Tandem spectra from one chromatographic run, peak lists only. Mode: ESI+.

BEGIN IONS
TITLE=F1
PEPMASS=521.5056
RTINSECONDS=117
232.054 43
278.923 61
349.902 47
359.359 43
367.229 44
395.454 50
406.879 57
414.213 38
442.990 52
453.520 63
475.210 49
480.488 49
480.976 100
498.498 47
500.494 45
507.496 60
508.002 43
516.497 47
END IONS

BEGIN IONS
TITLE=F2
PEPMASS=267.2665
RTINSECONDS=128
116.932 61
117.011 54
128.996 64
131.002 100
134.946 54
154.910 42
155.039 75
170.969 38
190.970 52
202.892 43
210.946 41
211.909 40
216.924 40
218.932 56
230.934 53
234.951 78
251.980 61
252.947 42
END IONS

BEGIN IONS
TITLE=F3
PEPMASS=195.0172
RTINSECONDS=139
97.993 23
100.077 30
116.932 33
120.924 28
130.010 25
131.000 25
134.940 98
136.937 23
138.952 22
140.961 32
148.027 25
152.948 31
156.961 39
167.041 28
174.971 100
188.979 26
191.077 29
192.956 27
END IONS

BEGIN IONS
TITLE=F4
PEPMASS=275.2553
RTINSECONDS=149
112.990 31
116.928 35
134.943 31
138.867 32
152.954 80
168.925 40
183.155 33
198.930 29
206.937 47
211.987 29
216.941 60
218.900 36
233.919 37
234.949 100
240.930 42
242.923 33
247.079 35
248.936 30
END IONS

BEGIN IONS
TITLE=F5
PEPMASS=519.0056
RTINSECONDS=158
304.969 40
318.318 42
327.899 43
386.475 38
390.395 45
395.481 46
408.172 38
424.989 45
432.489 39
449.184 40
452.516 100
463.536 41
463.823 39
465.826 39
476.807 42
479.952 38
489.498 40
507.500 61
END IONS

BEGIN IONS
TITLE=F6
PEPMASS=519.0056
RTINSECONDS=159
232.970 31
374.876 26
380.819 32
396.788 29
397.949 36
400.847 38
412.810 35
421.009 32
424.477 36
442.913 26
442.996 27
443.494 36
451.491 51
452.990 23
489.485 35
498.493 72
498.547 35
507.501 100
END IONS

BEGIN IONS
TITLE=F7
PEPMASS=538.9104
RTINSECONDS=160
110.062 47
183.101 48
302.252 54
337.005 59
348.924 44
384.921 72
386.469 59
401.405 49
410.844 53
424.485 54
425.461 46
428.846 57
442.485 51
446.858 100
451.494 67
464.873 51
480.483 46
499.000 64
END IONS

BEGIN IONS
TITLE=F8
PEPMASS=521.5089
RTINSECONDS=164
299.929 38
317.881 35
329.897 36
335.120 41
386.988 45
395.481 68
395.980 36
397.002 50
427.330 46
442.485 67
443.147 33
446.440 44
451.489 47
480.475 35
480.994 33
498.488 100
507.495 64
507.993 41
END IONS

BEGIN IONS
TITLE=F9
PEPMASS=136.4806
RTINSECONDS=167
63.989 100
106.963 98
107.965 77
121.089 67
134.943 98
END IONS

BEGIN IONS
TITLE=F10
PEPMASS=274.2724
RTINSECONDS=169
75.058 39
95.091 41
140.956 42
141.102 41
152.951 38
161.098 42
162.898 38
170.938 34
178.921 47
183.222 45
198.930 100
206.878 43
210.752 41
213.937 42
216.939 50
222.926 36
234.950 69
257.963 37
END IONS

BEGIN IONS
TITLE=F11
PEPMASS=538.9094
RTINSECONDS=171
72.995 53
95.012 43
319.941 40
330.884 47
386.476 88
390.847 49
395.485 100
395.991 43
404.479 47
404.859 52
410.849 78
428.849 80
429.848 42
446.862 81
448.851 42
451.491 82
460.492 43
507.496 65
END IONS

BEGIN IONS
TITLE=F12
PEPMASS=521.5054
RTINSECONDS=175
150.970 50
154.819 51
367.912 41
368.992 41
392.871 40
395.487 100
412.931 41
413.271 50
422.876 42
424.461 47
424.817 44
448.072 46
451.495 66
474.812 41
480.485 61
498.488 69
507.500 44
508.482 49
END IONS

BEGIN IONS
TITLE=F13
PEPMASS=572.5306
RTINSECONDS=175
115.029 33
130.999 45
132.004 23
153.064 47
303.148 36
370.442 53
413.942 31
443.909 31
468.840 25
480.933 24
481.958 39
488.838 31
489.802 28
503.364 22
517.157 24
519.770 33
526.505 100
527.007 46
END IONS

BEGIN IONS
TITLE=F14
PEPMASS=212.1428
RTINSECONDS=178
97.957 51
106.960 40
115.968 49
116.933 33
116.966 49
122.962 34
124.977 86
133.979 49
134.942 38
138.183 37
141.069 46
142.986 100
156.954 41
156.974 66
161.955 39
168.975 33
172.967 46
174.979 35
END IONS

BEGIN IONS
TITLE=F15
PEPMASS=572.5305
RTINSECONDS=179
131.001 34
289.082 26
316.957 29
321.227 31
360.382 37
408.332 37
436.344 28
458.842 26
460.779 41
460.877 31
511.523 29
512.864 26
526.510 34
526.517 100
527.000 36
528.499 29
531.118 26
539.502 29
END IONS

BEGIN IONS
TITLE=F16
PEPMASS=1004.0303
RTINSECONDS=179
346.947 3
642.729 26
769.174 22
801.298 25
844.647 17
846.631 16
912.653 11
927.064 13
942.773 9
943.750 13
943.995 100
944.047 16
945.015 17
945.364 11
945.816 13
END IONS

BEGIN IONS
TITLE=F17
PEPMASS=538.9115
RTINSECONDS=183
168.980 72
342.084 85
348.894 68
378.884 85
381.358 66
386.905 100
395.484 89
404.927 74
409.378 69
424.462 85
428.852 69
432.472 71
442.652 71
446.865 88
447.876 95
448.854 65
448.881 69
464.890 65
END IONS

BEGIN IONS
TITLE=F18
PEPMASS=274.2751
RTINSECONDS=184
100.993 23
116.933 19
123.011 23
127.979 22
134.939 32
134.994 21
170.960 21
194.906 22
198.928 21
200.891 18
216.942 19
218.892 22
234.948 100
236.900 20
243.912 24
244.938 21
252.959 20
257.261 25
END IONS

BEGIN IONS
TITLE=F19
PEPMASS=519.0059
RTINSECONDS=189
124.077 37
137.059 28
253.083 28
409.330 36
414.270 27
420.214 30
424.493 32
428.746 36
430.816 34
442.484 100
442.536 32
442.996 37
451.501 27
451.992 34
489.498 33
498.475 30
498.993 39
507.498 74
END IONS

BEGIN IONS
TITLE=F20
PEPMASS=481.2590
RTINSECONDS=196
157.129 7
163.177 8
194.909 8
285.200 7
290.901 10
291.186 8
298.079 8
330.888 9
331.214 7
357.823 9
376.920 8
378.819 9
383.007 7
386.851 9
387.274 7
406.843 10
453.702 7
481.259 100
END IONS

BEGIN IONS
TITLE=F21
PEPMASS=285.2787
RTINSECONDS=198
96.089 42
116.931 50
128.962 74
131.009 100
136.027 57
143.075 47
168.926 49
171.031 45
200.945 47
213.935 56
214.983 41
233.882 49
235.949 56
242.944 42
244.926 45
244.937 42
264.910 46
264.936 46
END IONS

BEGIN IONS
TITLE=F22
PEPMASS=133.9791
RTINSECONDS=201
108.058 46
117.108 77
125.936 100
END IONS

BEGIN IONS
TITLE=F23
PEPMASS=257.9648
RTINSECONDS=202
109.096 32
112.988 41
123.002 32
130.999 62
131.015 42
139.975 31
196.002 44
198.000 33
200.993 31
210.917 40
216.923 60
217.945 31
218.932 66
232.922 38
233.004 36
234.937 100
252.946 40
254.944 34
END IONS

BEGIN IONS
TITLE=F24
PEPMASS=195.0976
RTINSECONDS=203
111.990 24
119.081 18
120.955 25
123.077 29
128.015 23
130.999 31
134.941 22
136.970 20
137.994 25
138.953 23
138.967 50
147.892 9
152.958 20
156.957 43
156.977 44
158.967 19
160.987 19
174.973 100
END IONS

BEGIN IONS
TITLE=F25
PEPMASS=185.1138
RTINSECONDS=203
88.951 30
97.955 31
99.002 39
100.931 26
101.950 31
106.965 34
107.963 38
115.967 76
120.950 27
124.973 34
127.937 29
133.978 62
135.975 34
141.171 26
142.985 100
151.004 32
152.959 27
174.982 46
END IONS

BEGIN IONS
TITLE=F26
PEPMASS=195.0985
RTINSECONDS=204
77.897 17
98.970 21
120.952 19
121.954 16
125.942 30
134.940 40
135.940 25
138.066 34
138.966 58
141.020 22
149.009 19
152.950 25
156.118 29
156.965 50
174.977 100
187.931 18
192.985 20
193.097 16
END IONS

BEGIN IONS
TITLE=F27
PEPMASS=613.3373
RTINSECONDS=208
115.033 11
207.052 13
270.949 19
308.969 13
346.920 13
428.856 10
457.165 17
483.969 14
488.754 10
496.546 10
504.970 18
516.796 8
517.319 22
577.796 11
595.140 12
606.529 8
611.201 10
613.338 100
END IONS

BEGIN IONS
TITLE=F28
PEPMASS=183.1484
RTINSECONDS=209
89.949 47
97.956 46
97.991 43
100.935 49
106.962 57
115.970 44
117.056 44
120.942 65
123.004 45
124.973 100
128.953 55
133.981 83
140.989 57
142.951 47
142.983 87
145.951 53
152.952 82
156.974 51
END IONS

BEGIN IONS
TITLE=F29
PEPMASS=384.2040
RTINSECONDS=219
174.072 24
175.000 24
204.980 28
205.135 29
250.930 22
259.938 28
271.175 26
274.931 28
295.190 23
296.196 23
303.311 28
313.207 41
324.877 27
345.204 26
363.228 31
363.276 28
377.268 23
384.199 100
END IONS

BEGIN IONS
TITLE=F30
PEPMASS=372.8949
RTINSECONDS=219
112.030 41
177.980 49
200.165 38
231.092 41
233.073 51
250.130 40
263.881 41
278.863 40
293.907 47
302.923 41
307.673 38
314.218 41
322.683 45
336.879 40
342.084 39
351.384 49
354.883 100
358.892 39
END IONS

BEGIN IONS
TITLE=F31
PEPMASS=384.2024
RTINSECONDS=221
143.001 50
215.932 59
240.930 51
249.036 50
278.946 53
295.190 50
313.199 100
318.239 53
320.885 53
325.268 49
327.884 52
332.213 57
332.931 61
347.870 57
360.873 49
365.927 61
375.358 64
384.207 52
END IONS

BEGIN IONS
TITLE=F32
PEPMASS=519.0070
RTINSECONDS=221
165.078 33
331.934 30
370.392 28
386.467 29
395.481 55
412.244 36
442.489 37
451.495 32
452.506 28
466.857 32
481.469 29
498.486 100
498.560 34
498.987 34
507.495 38
507.501 31
507.993 38
517.252 30
END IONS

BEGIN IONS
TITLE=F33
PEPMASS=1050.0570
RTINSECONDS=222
129.052 100
133.032 10
170.081 4
324.999 6
708.236 12
710.683 10
772.459 7
783.644 15
839.573 9
888.942 8
902.574 9
913.620 7
943.954 9
944.004 9
950.563 18
956.625 8
966.598 16
END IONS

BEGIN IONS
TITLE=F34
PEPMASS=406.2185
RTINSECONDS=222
137.133 34
163.078 34
212.944 35
232.809 48
254.976 42
295.095 37
304.917 37
320.899 37
344.406 50
345.259 37
348.902 33
349.883 38
354.396 38
357.943 33
369.856 40
375.867 37
378.880 37
406.218 100
END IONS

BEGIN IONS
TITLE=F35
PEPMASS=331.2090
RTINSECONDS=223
133.039 40
185.228 31
187.912 34
193.034 29
198.009 28
204.929 44
223.057 37
250.974 44
252.919 29
278.930 39
283.101 31
284.904 39
288.954 35
295.194 47
298.904 36
312.838 31
314.839 40
331.209 100
END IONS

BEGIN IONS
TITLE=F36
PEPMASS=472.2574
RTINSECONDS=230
133.088 50
134.088 44
166.099 42
177.112 41
219.118 36
223.051 34
269.115 44
294.904 31
363.079 32
372.865 38
389.386 35
414.270 33
415.271 32
418.365 36
425.330 32
431.179 34
432.456 40
472.256 100
END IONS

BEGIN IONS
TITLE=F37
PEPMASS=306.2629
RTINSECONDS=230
114.997 43
126.969 47
131.003 47
132.100 51
133.060 47
162.944 47
190.072 51
194.116 46
200.206 48
201.924 49
202.923 52
222.944 64
243.947 45
244.229 100
245.247 46
253.964 44
256.942 64
281.917 52
END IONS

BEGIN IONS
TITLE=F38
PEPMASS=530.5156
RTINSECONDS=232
355.981 56
361.326 54
372.830 70
377.886 58
389.044 54
404.887 53
414.853 69
426.048 60
442.833 57
453.485 60
489.482 58
492.839 81
498.497 100
507.464 56
509.033 51
509.361 55
509.999 58
512.004 51
END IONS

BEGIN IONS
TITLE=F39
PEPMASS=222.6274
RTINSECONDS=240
95.018 41
95.037 38
102.975 40
120.959 36
127.038 37
134.944 53
139.047 39
141.050 41
149.011 36
152.949 100
153.000 37
156.972 38
162.933 41
169.938 40
170.961 59
184.971 53
191.947 54
220.102 43
END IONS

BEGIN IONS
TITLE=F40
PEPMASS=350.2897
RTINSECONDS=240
112.030 18
116.109 19
130.996 22
132.099 37
146.114 36
173.090 19
174.054 23
182.190 22
213.932 25
221.921 22
229.950 24
230.933 20
244.225 100
250.952 23
271.955 20
288.251 47
295.266 24
299.196 22
END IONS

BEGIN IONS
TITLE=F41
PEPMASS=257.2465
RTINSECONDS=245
98.970 34
124.006 36
135.119 37
136.129 44
149.094 44
158.922 38
168.128 40
174.979 44
180.946 42
186.932 36
187.149 37
198.919 34
199.914 39
200.921 36
216.933 34
218.937 50
234.954 100
236.945 35
END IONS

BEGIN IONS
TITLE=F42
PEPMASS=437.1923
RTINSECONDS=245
242.901 51
252.125 47
271.939 69
280.993 58
285.919 79
287.134 52
313.049 63
313.207 44
314.843 54
315.899 52
329.908 59
332.885 53
350.866 63
354.917 55
363.003 52
396.888 48
433.135 45
437.194 100
END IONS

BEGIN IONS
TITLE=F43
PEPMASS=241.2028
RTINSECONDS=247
106.971 42
109.096 80
115.969 47
119.079 43
134.941 100
134.994 43
135.943 40
139.101 64
149.960 48
154.977 43
176.979 45
177.029 56
196.919 54
201.049 59
202.932 52
204.926 41
211.029 46
213.923 46
END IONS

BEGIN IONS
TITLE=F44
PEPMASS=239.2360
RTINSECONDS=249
131.970 54
133.097 58
138.961 54
142.013 55
146.091 66
149.016 65
152.955 100
158.989 47
166.928 49
172.959 46
175.068 71
186.934 54
194.906 68
195.070 49
198.895 48
200.925 49
200.950 53
208.980 48
END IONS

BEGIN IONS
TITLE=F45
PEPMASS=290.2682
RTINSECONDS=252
106.082 49
107.049 48
136.931 53
162.117 44
175.925 43
177.005 62
178.020 43
184.206 50
196.911 46
203.144 49
212.912 56
217.073 46
228.234 100
233.162 68
234.946 63
242.246 51
247.895 47
257.967 43
END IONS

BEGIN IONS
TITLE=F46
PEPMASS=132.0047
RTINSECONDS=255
100.963 66
106.963 100
END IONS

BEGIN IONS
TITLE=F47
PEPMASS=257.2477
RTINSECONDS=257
106.066 60
112.997 39
131.003 50
139.045 42
146.057 45
153.964 46
156.977 38
158.972 38
174.983 53
184.965 41
185.033 45
199.931 42
200.920 37
218.938 45
223.928 39
236.949 100
241.187 39
252.919 36
END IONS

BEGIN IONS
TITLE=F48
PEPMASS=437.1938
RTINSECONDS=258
83.971 33
115.886 24
119.048 24
178.108 33
214.925 30
249.081 30
271.145 25
298.914 34
303.120 25
323.395 33
328.887 69
332.877 29
351.250 28
359.103 28
360.869 28
378.861 30
396.891 25
437.195 100
END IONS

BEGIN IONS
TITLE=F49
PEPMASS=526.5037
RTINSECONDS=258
76.961 67
145.898 45
236.099 50
240.921 50
241.978 42
369.837 62
372.877 66
377.102 50
387.861 42
395.481 50
408.316 44
418.837 58
424.891 45
437.190 100
473.018 43
507.478 53
519.022 56
526.503 48
END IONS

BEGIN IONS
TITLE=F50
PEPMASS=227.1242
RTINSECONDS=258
98.976 45
104.961 49
118.944 46
119.090 38
120.955 52
122.970 99
135.976 46
138.966 100
146.916 52
148.946 47
155.922 57
166.959 44
174.984 42
184.975 48
191.933 49
201.950 58
203.984 49
207.064 39
END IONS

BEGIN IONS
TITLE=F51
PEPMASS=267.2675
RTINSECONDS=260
98.955 69
104.951 22
112.952 69
134.943 46
138.961 86
149.016 73
151.004 76
154.958 25
167.016 88
192.907 88
198.931 58
200.948 83
207.978 100
218.956 61
224.017 59
224.938 73
230.933 81
247.911 80
END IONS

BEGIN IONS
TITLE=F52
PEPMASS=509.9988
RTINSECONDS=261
146.052 68
210.129 83
246.076 100
263.013 60
326.115 87
328.357 73
359.431 56
374.984 70
392.205 59
422.930 62
447.861 57
449.547 70
451.472 98
454.265 73
466.238 62
475.253 76
481.814 57
506.278 86
END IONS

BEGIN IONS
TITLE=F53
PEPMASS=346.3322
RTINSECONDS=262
115.965 34
174.905 35
214.220 36
226.118 39
229.068 41
229.926 51
230.920 37
234.951 35
235.131 43
244.136 33
247.298 31
251.873 35
254.877 60
278.143 38
284.292 100
285.176 33
299.905 42
330.205 43
END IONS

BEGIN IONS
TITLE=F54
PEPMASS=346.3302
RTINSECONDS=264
102.091 33
189.976 46
191.066 26
198.119 38
205.048 27
216.985 28
230.086 26
233.903 38
240.270 30
253.140 42
261.081 28
267.164 29
269.925 36
284.291 100
285.307 45
289.921 34
320.917 30
324.139 28
END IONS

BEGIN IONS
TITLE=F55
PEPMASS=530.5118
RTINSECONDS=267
124.088 26
254.204 22
313.207 20
336.111 23
341.368 27
367.862 23
372.900 19
387.998 29
406.486 23
409.994 21
424.854 20
424.973 21
437.194 100
438.197 29
455.037 23
467.562 20
474.248 20
498.991 23
END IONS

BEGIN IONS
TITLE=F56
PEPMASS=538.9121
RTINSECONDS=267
131.074 68
261.107 49
330.964 60
380.823 56
395.477 95
404.995 60
428.848 76
429.854 70
441.478 74
442.483 69
448.906 48
451.488 100
451.986 62
455.861 64
492.791 49
499.009 49
499.165 50
521.117 49
END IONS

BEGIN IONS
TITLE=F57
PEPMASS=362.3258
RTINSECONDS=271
102.093 38
132.109 43
188.067 36
190.149 37
237.902 47
243.937 47
256.253 33
271.060 50
280.889 34
282.893 38
284.887 43
293.866 48
300.291 100
301.290 63
324.884 33
328.381 41
336.242 33
362.327 44
END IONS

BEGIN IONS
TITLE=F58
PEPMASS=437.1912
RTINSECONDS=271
229.239 25
268.241 36
279.099 34
294.900 37
296.868 27
331.032 39
331.218 29
338.002 25
341.084 29
342.423 38
343.005 29
360.872 29
362.885 34
378.872 27
380.900 34
389.865 35
434.368 27
437.190 100
END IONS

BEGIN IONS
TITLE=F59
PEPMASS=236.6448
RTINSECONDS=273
95.085 50
106.990 41
127.054 42
128.040 100
131.002 75
141.049 75
143.044 44
143.082 41
161.957 54
167.023 42
172.975 42
177.004 68
180.091 45
186.040 41
214.939 49
216.939 73
218.912 42
234.952 95
END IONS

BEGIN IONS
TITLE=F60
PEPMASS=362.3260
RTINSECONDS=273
103.088 20
132.104 18
162.954 25
191.069 21
237.108 19
240.236 18
242.021 17
256.267 34
257.261 20
268.949 19
275.849 16
297.873 16
300.285 100
300.323 18
301.288 19
327.896 16
329.287 24
362.323 39
END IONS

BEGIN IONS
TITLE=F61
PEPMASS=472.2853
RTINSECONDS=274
104.107 31
141.047 100
170.069 33
185.037 50
190.083 40
200.069 28
223.066 31
292.899 36
327.687 28
340.263 28
341.394 36
353.221 28
383.246 30
385.247 26
399.228 26
412.430 26
428.849 28
430.824 27
END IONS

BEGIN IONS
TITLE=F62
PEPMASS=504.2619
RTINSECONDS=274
117.093 15
131.001 19
195.015 23
253.124 18
313.866 19
323.838 25
342.891 23
352.911 18
359.865 23
365.923 21
413.265 23
415.202 20
418.849 17
422.349 19
447.159 21
467.257 21
487.239 17
504.259 100
END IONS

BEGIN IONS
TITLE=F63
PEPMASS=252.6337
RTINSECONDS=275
98.990 29
116.081 28
134.943 25
152.067 32
161.053 26
168.089 24
175.092 29
179.046 24
194.954 24
196.069 29
198.928 72
203.145 30
212.938 26
216.938 43
216.968 32
234.948 100
235.951 42
236.949 52
END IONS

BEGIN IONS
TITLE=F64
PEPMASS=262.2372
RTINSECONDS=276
121.007 17
123.084 18
127.003 19
128.011 19
131.006 19
151.004 19
157.084 25
181.075 21
198.926 22
206.118 19
214.215 100
215.221 52
216.942 28
219.041 17
234.955 31
235.952 18
238.928 27
244.939 18
END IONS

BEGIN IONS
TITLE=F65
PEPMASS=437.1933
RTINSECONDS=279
118.039 16
164.884 15
273.893 16
301.930 17
303.106 19
303.137 15
315.206 14
331.901 17
347.189 18
357.337 17
374.861 15
387.860 16
390.857 20
396.879 15
404.995 18
415.193 15
428.140 16
437.193 100
END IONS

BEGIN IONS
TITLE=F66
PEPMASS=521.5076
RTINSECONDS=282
144.081 68
221.133 48
337.246 52
395.477 69
395.988 52
424.477 67
442.491 96
451.483 100
451.545 57
452.838 49
456.791 51
498.487 89
498.978 55
502.940 50
504.241 71
507.495 61
508.491 53
516.514 54
END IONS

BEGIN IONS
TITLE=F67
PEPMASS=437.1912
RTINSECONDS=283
161.098 18
221.077 19
229.281 18
272.887 16
273.022 22
283.884 17
295.198 16
303.116 26
322.908 19
323.877 17
336.180 21
343.856 18
350.907 18
369.887 17
372.331 17
389.865 17
421.703 23
437.197 100
END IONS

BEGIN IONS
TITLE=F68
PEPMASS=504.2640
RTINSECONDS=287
128.072 8
191.126 10
212.132 9
251.191 12
276.950 10
324.232 9
329.663 8
353.165 9
357.905 8
383.880 10
400.899 9
413.254 9
417.011 9
427.503 9
434.108 9
487.252 9
489.304 9
504.266 100
END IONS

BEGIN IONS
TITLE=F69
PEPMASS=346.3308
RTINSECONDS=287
119.083 23
130.008 22
181.093 23
198.982 24
207.067 22
212.926 26
227.112 21
239.140 22
240.899 28
248.933 22
258.283 25
270.818 23
275.958 26
284.293 100
285.296 23
311.165 22
328.324 37
346.327 69
END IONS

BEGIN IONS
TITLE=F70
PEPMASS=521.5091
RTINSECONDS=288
296.254 36
331.949 36
336.917 34
337.304 41
376.947 32
410.933 39
414.853 33
424.471 42
451.983 36
476.950 36
479.777 33
480.470 46
498.485 34
501.469 40
502.253 40
507.489 100
507.998 42
509.482 34
END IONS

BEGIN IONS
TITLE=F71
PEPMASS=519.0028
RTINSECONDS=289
166.097 35
184.071 30
355.910 37
387.943 33
395.484 87
396.863 42
401.911 39
424.875 42
429.083 35
434.871 33
439.841 33
451.481 41
452.000 39
470.021 35
480.981 34
498.484 100
504.266 33
507.495 55
END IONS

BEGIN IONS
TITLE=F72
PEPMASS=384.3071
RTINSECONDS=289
131.003 31
201.078 53
206.872 37
219.094 54
224.119 30
237.102 30
241.072 46
242.916 34
260.118 30
263.039 33
284.907 30
313.206 54
320.885 30
331.212 45
332.225 30
363.223 31
364.331 34
384.307 100
END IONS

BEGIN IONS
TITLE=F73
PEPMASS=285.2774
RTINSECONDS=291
106.087 100
109.107 59
132.957 41
152.951 44
165.045 39
168.926 53
183.090 41
184.971 44
201.080 46
207.949 44
218.891 38
220.081 51
224.890 60
230.914 41
237.101 59
254.880 56
255.115 39
263.939 39
END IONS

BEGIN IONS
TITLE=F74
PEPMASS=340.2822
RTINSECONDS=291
97.993 20
115.965 20
136.006 22
149.072 27
177.098 20
189.072 21
203.105 20
235.118 23
239.931 22
248.127 21
251.040 25
264.880 21
276.854 26
282.880 23
283.261 25
286.262 24
313.211 23
340.280 100
END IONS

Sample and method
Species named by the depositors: Bryozoan and Tunicates
Instrument: maXis
Preparation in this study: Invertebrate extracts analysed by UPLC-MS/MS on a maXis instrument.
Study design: Extracts of bryozoan and tunicate invertebrates from a reef were profiled by UPLC-MS/MS for molecular networking.
This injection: method: UPLC-MS/MS, maXis; material: invertebrate extract (bryozoan or tunicate)
Project: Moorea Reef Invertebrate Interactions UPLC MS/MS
